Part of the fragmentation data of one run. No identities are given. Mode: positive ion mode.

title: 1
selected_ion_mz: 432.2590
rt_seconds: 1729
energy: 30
masses: [59.0604, 80.8921, 88.1118, 220.8662]
heights: [35, 20, 100, 24]

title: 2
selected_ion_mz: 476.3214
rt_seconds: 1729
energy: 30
masses: [72.0941, 77.0065, 88.1120, 99.0440, 102.1275, 254.1548, 307.0639, 327.1078]
heights: [61, 54, 80, 100, 87, 64, 63, 65]

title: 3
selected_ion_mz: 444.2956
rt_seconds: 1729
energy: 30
masses: [55.6694, 88.1120, 153.3836, 223.7287, 269.5471, 318.0391]
heights: [45, 100, 45, 43, 46, 44]

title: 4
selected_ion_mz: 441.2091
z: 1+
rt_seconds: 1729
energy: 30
masses: [53.0433, 55.7383, 60.6778, 61.3263, 81.4371, 102.9064, 191.6596, 400.1506]
heights: [77, 79, 93, 89, 75, 85, 100, 86]

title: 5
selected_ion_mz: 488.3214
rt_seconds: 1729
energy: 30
masses: [53.9517, 88.1119, 102.1274, 123.0558, 405.8990, 409.3445]
heights: [34, 100, 59, 38, 38, 51]

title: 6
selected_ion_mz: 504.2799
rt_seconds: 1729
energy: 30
masses: [71.3606, 81.1403, 88.1123, 99.0436, 109.1798, 227.7918, 242.6358]
heights: [40, 45, 100, 51, 45, 38, 36]

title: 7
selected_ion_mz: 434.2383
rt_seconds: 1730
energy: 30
masses: [59.0603, 74.0962, 88.1119, 99.0444, 332.9673]
heights: [52, 100, 81, 60, 45]

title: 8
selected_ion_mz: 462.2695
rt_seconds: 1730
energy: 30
masses: [88.1120, 97.0645, 102.1278, 113.0601]
heights: [100, 50, 67, 41]

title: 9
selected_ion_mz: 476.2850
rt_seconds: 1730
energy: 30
masses: [88.1121, 95.9831, 99.0441, 113.1077, 117.0355, 123.0423, 254.8024, 286.1758, 350.7973]
heights: [100, 76, 83, 72, 65, 74, 96, 75, 80]

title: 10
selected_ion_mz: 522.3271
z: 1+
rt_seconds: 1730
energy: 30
masses: [88.0300, 88.1119, 97.0649, 99.0436, 123.0812, 352.2218]
heights: [69, 96, 100, 78, 68, 69]

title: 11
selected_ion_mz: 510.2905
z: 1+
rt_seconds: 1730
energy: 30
masses: [58.5511, 73.3768, 76.6526, 131.4790, 148.8225, 254.9254, 346.1671]
heights: [96, 91, 100, 91, 92, 85, 82]

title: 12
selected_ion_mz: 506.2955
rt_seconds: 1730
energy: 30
masses: [59.0602, 88.1122, 95.0855, 137.0964, 141.0898, 319.7277, 456.7116]
heights: [46, 100, 49, 39, 41, 43, 41]

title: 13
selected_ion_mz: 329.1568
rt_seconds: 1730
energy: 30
masses: [59.1192, 64.5423, 82.4529, 91.1178, 101.9444, 113.5103, 152.4466, 205.0428]
heights: [86, 100, 91, 93, 95, 96, 86, 99]

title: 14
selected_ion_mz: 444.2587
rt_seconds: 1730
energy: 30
masses: [74.0965, 88.1119, 102.1276, 119.9245]
heights: [54, 100, 59, 49]

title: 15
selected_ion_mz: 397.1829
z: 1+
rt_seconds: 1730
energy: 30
masses: [83.0762, 87.0945, 177.9655]
heights: [77, 72, 100]

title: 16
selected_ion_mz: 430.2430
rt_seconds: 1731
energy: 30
masses: [88.1121, 94.9686, 157.1369, 219.0036]
heights: [100, 28, 25, 25]

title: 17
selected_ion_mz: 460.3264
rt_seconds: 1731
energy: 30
masses: [60.0904, 88.1119, 115.0745, 219.7527, 265.2755, 412.3846]
heights: [65, 100, 54, 57, 60, 62]

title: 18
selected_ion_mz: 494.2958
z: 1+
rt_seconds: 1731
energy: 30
masses: [53.0289, 62.0811, 115.8934, 123.0799, 230.2642, 333.1549, 389.9626]
heights: [76, 78, 90, 87, 84, 89, 100]

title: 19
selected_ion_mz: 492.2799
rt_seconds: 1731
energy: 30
masses: [59.0604, 62.5754, 73.5287, 88.6419, 115.1441, 352.5239]
heights: [100, 73, 73, 69, 85, 77]

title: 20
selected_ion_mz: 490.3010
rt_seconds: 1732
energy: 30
masses: [88.1117, 97.0647, 99.0436, 128.0354, 148.1716, 154.8522, 287.6987]
heights: [100, 58, 51, 44, 43, 43, 41]

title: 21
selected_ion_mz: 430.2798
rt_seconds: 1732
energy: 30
masses: [88.1120, 109.1024, 185.9241, 419.4192]
heights: [100, 25, 29, 29]

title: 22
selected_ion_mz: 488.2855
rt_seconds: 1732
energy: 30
masses: [53.9063, 81.0034, 88.1119, 102.1277]
heights: [44, 34, 100, 35]

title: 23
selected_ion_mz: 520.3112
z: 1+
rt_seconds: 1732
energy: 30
masses: [59.0606, 88.1120, 97.0646, 110.9502, 123.0818, 276.0715]
heights: [78, 100, 72, 53, 64, 66]

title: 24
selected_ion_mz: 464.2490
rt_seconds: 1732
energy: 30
masses: [59.0600, 96.9655, 97.0650, 99.0438, 215.8421]
heights: [52, 48, 100, 52, 50]

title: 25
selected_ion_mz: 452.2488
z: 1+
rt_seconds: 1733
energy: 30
masses: [50.7897, 66.8165, 81.4431, 81.4493, 92.7857, 97.0650, 101.9366, 137.2820, 148.2158, 183.2944, 335.4240]
heights: [77, 79, 72, 79, 81, 93, 100, 82, 69, 80, 81]

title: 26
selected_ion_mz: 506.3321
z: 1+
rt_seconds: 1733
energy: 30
masses: [59.0602, 88.1120, 97.0642, 99.0438, 113.0602, 123.0357, 123.0798, 379.2704]
heights: [42, 100, 56, 71, 40, 34, 41, 35]

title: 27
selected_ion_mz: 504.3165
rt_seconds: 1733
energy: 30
masses: [88.1119, 97.0646, 415.7227, 466.9250]
heights: [100, 38, 31, 31]

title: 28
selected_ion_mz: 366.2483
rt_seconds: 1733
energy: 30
masses: [82.1208, 152.1646, 164.7950, 270.8914]
heights: [96, 88, 97, 100]

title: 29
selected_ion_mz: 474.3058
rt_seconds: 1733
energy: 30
masses: [52.9882, 88.1122, 152.1781, 159.1150]
heights: [52, 100, 54, 49]

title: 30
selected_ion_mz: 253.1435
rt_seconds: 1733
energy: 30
masses: [56.0327, 111.0811, 113.0598, 158.9131]
heights: [79, 95, 100, 77]

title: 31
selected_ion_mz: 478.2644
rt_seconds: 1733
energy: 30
masses: [59.0608, 97.0646, 123.0809, 151.0733, 374.1194, 383.3366, 414.1922]
heights: [74, 100, 83, 56, 63, 56, 63]

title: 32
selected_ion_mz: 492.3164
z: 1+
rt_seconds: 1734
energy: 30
masses: [59.0606, 67.9532, 74.0962, 88.1119, 99.0434, 123.0807, 137.9555]
heights: [73, 47, 66, 100, 54, 59, 54]

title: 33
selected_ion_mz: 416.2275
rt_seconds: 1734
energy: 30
masses: [59.9682, 74.0960, 75.9278, 88.1120, 123.0424]
heights: [36, 36, 34, 100, 42]

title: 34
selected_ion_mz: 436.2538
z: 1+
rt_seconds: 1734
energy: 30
masses: [50.2566, 72.7733, 97.0647, 116.7747, 123.0808, 127.7141, 226.4902]
heights: [69, 81, 99, 64, 100, 77, 74]

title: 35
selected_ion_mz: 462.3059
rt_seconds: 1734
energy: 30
masses: [56.8966, 88.1120, 97.0646, 99.0432, 99.0969, 111.0798, 199.0849, 201.2438, 245.8934]
heights: [34, 100, 56, 47, 34, 37, 40, 36, 38]

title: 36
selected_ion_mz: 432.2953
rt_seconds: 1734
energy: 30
masses: [88.1120, 102.1271, 113.0607, 123.0809, 195.1083, 257.2030, 332.8869]
heights: [100, 32, 34, 29, 28, 35, 26]

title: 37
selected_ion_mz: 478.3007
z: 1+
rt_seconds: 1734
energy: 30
masses: [59.0603, 88.1120, 99.0443, 101.0597, 113.0599, 127.8834, 139.9736]
heights: [77, 100, 76, 99, 80, 74, 78]

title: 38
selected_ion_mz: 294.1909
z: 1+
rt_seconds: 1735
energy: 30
masses: [54.2128, 85.1238, 95.5084, 118.2839, 125.1717, 246.3720, 287.4521]
heights: [90, 92, 85, 100, 93, 83, 84]

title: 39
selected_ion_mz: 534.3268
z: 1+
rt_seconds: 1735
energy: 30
masses: [64.0152, 79.9822, 88.1118, 99.0449, 485.5673]
heights: [61, 73, 100, 71, 77]

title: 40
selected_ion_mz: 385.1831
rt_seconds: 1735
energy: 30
masses: [97.0646, 109.0653, 123.0417, 224.1943, 361.1930]
heights: [61, 100, 85, 58, 63]

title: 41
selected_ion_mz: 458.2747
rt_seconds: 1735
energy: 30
masses: [80.3163, 88.1120, 140.7778, 379.2368]
heights: [52, 100, 52, 56]

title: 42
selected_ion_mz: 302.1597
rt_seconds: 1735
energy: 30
masses: [99.0438, 123.0792, 190.1489, 290.9417]
heights: [100, 66, 66, 60]

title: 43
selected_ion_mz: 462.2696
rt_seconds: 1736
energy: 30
masses: [58.9749, 86.1127, 88.1120, 97.0646, 148.1060, 364.3566]
heights: [38, 34, 100, 68, 37, 41]

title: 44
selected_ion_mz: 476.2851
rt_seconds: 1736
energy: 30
masses: [59.0603, 74.0963, 88.1120, 100.9193, 328.8988]
heights: [60, 73, 100, 60, 58]

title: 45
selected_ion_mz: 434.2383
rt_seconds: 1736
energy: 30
masses: [59.0604, 66.9506, 74.0964, 88.1118, 99.0438, 120.9505, 177.0173, 212.0981, 367.0804]
heights: [47, 36, 61, 100, 66, 30, 32, 36, 37]

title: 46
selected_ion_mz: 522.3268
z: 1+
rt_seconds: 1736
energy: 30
masses: [56.2290, 56.9087, 76.3896, 76.8617, 82.3678, 90.3204, 97.0642, 224.0299]
heights: [84, 90, 75, 97, 78, 78, 100, 77]

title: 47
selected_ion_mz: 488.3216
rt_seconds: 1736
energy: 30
masses: [59.0603, 88.1120, 168.9658, 191.7948, 195.1889]
heights: [59, 100, 41, 43, 51]

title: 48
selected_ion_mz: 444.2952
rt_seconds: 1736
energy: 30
masses: [59.0605, 69.0709, 88.0563, 88.1118, 153.8276, 226.1252]
heights: [53, 46, 67, 100, 51, 52]

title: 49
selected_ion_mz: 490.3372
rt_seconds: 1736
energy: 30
masses: [88.1119, 97.0648, 99.0437, 113.0588, 342.9078]
heights: [100, 49, 73, 46, 44]

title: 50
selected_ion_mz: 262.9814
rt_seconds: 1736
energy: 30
masses: [52.8153, 70.1564, 94.0105, 103.1666, 104.9923, 132.1387]
heights: [25, 24, 25, 24, 100, 26]

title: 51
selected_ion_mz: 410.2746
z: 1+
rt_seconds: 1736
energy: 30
masses: [71.3379, 92.7485, 97.0644, 142.0663, 264.1128]
heights: [85, 78, 100, 85, 86]

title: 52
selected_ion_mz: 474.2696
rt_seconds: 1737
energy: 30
masses: [88.1120, 133.1063, 349.0055, 406.4956, 468.9012]
heights: [100, 50, 59, 56, 49]

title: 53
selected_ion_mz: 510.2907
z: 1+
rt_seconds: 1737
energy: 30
masses: [55.9718, 394.7653]
heights: [95, 100]

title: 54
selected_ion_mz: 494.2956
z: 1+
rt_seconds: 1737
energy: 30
masses: [88.4998, 99.0446, 111.0790]
heights: [83, 93, 100]

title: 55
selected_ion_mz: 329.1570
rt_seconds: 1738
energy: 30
masses: [108.1428, 123.0821, 176.1333, 184.0975, 217.0331, 329.1544]
heights: [68, 95, 66, 79, 66, 100]

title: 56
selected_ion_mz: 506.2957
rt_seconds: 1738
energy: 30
masses: [55.2339, 83.5008, 88.1121, 91.2048, 97.0645, 117.7119, 158.3222, 311.9955]
heights: [54, 48, 100, 46, 54, 43, 48, 58]

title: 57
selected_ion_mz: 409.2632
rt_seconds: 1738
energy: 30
masses: [50.8786, 74.5520, 229.6313, 309.7164, 359.1301, 381.7370]
heights: [90, 100, 89, 96, 89, 96]

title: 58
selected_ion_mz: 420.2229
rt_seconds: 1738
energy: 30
masses: [59.0603, 74.0963, 115.0754, 123.0796, 245.0400]
heights: [75, 100, 92, 80, 91]

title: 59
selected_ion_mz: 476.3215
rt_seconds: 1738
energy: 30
masses: [59.0602, 84.0792, 88.1120, 99.0440, 102.1278, 106.9728, 119.9289, 152.9991, 269.1700]
heights: [100, 68, 95, 87, 74, 77, 67, 74, 77]

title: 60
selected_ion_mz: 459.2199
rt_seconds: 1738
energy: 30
masses: [59.0605, 198.1246, 333.1206, 420.0841]
heights: [100, 35, 32, 37]

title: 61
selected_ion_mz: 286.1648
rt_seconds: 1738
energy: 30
masses: [96.5352, 121.7954]
heights: [99, 100]

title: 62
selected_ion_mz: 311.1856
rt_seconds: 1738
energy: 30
masses: [51.1255, 54.1004, 64.3269, 65.5963, 110.6813, 123.0802, 125.5387, 273.0201]
heights: [74, 78, 85, 68, 67, 100, 73, 79]

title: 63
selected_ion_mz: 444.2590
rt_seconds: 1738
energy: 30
masses: [67.4165, 88.1122, 88.8206, 267.5305, 283.3717]
heights: [80, 100, 82, 78, 81]

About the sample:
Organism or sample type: Caenorhabditis elegans
MS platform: Thermo Orbitrap ID-X Tribrid
This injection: time: day 1 adult; material: whole worms (day 1 adults); medium: NGM plates with OP50, 51 mM NaCl; method: positive mode lipidomics, C18; genotype: osm-8(dr170) mutant; sample source: C.Elegans tissue
Data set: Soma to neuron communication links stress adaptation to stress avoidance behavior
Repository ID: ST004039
